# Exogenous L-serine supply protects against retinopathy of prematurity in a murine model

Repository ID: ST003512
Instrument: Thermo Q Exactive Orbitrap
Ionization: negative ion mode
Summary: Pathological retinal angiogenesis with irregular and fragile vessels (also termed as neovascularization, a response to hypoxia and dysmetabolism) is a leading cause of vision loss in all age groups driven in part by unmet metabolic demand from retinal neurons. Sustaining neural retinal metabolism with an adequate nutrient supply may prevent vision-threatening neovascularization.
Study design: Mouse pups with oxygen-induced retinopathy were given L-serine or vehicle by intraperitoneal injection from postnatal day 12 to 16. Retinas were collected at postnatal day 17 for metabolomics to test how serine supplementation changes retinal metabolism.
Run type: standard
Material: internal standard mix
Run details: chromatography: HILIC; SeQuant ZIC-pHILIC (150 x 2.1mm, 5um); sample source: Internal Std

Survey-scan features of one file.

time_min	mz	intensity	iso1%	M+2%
2.00	183.0102	1.3e4	-	-
2.00	137.0261	1.1e4	-	-
2.02	162.0406	1.6e4	-	-
2.02	201.0961	1.5e4	-	-
2.02	238.0721	1.3e4	-	-
2.02	271.1301	1.2e4	-	-
2.02	219.0986	1.2e4	-	-
2.02	145.0387	1.2e4	-	-
2.02	224.0676	1.1e4	-	-
2.04	258.9198	1.7e4	-	-
2.06	827.8740	1.0e4	-	-
2.08	173.0566	2.0e4	-	-
2.08	178.0971	1.6e4	-	-
2.08	211.0805	1.4e4	-	-
2.08	88.4894	1.4e4	-	-
2.08	202.0800	1.2e4	-	-
2.08	78.3854	1.1e4	-	-
2.08	127.8958	1.0e4	-	-
2.08	248.1140	9.2e3	-	-
2.11	156.0301	1.4e4	-	-
2.13	239.0673	1.6e4	-	-
2.13	271.0937	1.5e4	-	-
2.15	103.0387	1.0e4	-	-
2.15	256.9598	8.9e3	-	-
2.17	203.0560	2.8e4	-	-
2.17	327.1897	1.4e4	-	-
2.17	204.0512	1.1e4	-	-
2.19	485.1326	3.7e4	-	-
2.19	336.8972	3.1e4	-	-
2.19	183.0101	2.2e4	-	-
2.19	267.2318	1.8e4	-	-
2.19	157.3125	1.6e4	-	-
2.19	178.9822	1.5e4	-	-
2.19	117.9272	1.4e4	-	-
2.19	235.9522	1.2e4	-	-
2.19	108.0463	1.1e4	-	-
2.22	96.9835	1.7e4	-	-
2.22	206.1034	1.4e4	-	-
2.22	245.0780	1.4e4	-	-
2.22	906.1108	1.3e4	-	-
2.22	89.0231	1.2e4	-	-
2.22	276.0991	1.2e4	-	-
2.22	163.1113	1.2e4	-	-
2.22	192.0957	1.1e4	-	-
2.22	309.1518	9.6e3	-	-
2.26	88.4886	1.7e4	-	-
2.26	156.0301	1.1e4	-	-
2.28	134.9716	1.5e4	-	-
2.28	172.0866	1.1e4	-	-
2.33	134.0418	1.7e4	-	-
2.33	280.0939	1.5e4	-	-
2.33	134.8633	1.3e4	-	-
2.33	257.0781	1.2e4	-	-
2.35	192.0764	2.3e4	-	-
2.35	78.3843	2.1e4	-	-
2.35	109.0030	1.5e4	-	-
2.35	217.0911	1.5e4	-	-
2.35	231.0874	1.3e4	-	-
2.35	263.1038	1.3e4	-	-
2.35	190.0971	1.1e4	-	-
2.35	229.0910	1.0e4	-	-
2.35	291.1101	9.8e3	-	-
2.35	146.0475	9.6e3	-	-
2.35	174.0488	9.5e3	-	-
2.35	198.0406	9.4e3	-	-
2.37	199.0975	2.1e4	-	-
2.37	150.9964	1.7e4	-	-
2.37	204.0764	1.6e4	-	-
2.37	83.0431	1.5e4	-	-
2.37	281.1144	1.4e4	-	-
2.37	162.0852	1.4e4	-	-
2.37	229.1081	1.3e4	-	-
2.37	265.1195	1.3e4	-	-
2.37	158.0583	1.3e4	-	-
2.37	245.0779	1.1e4	-	-
2.37	215.0560	1.1e4	-	-
2.37	186.0850	1.0e4	-	-
2.37	145.0382	7.7e3	-	-
2.39	207.0873	3.5e4	-	-
2.39	154.0607	3.5e4	-	-
2.39	153.0290	3.5e4	-	-
2.39	97.0031	3.5e4	-	-
2.39	85.0031	3.2e4	-	-
2.39	218.0669	3.2e4	-	-
2.39	190.0607	3.1e4	-	-
2.39	134.0455	3.0e4	-	-
2.39	168.0398	2.8e4	-	-
2.39	149.0341	2.3e4	-	-
2.39	93.0194	2.1e4	-	-
2.39	167.0347	1.8e4	-	-
2.39	192.0511	1.8e4	-	-
2.39	85.0394	1.7e4	-	-
2.39	135.9436	1.7e4	-	-
2.39	150.0488	1.7e4	-	-
2.39	203.0754	1.6e4	-	-
2.39	129.0310	1.4e4	-	-
2.39	72.0078	1.4e4	-	-
2.39	247.0936	1.4e4	-	-
2.39	100.6808	1.4e4	-	-
2.39	284.1254	1.4e4	-	-
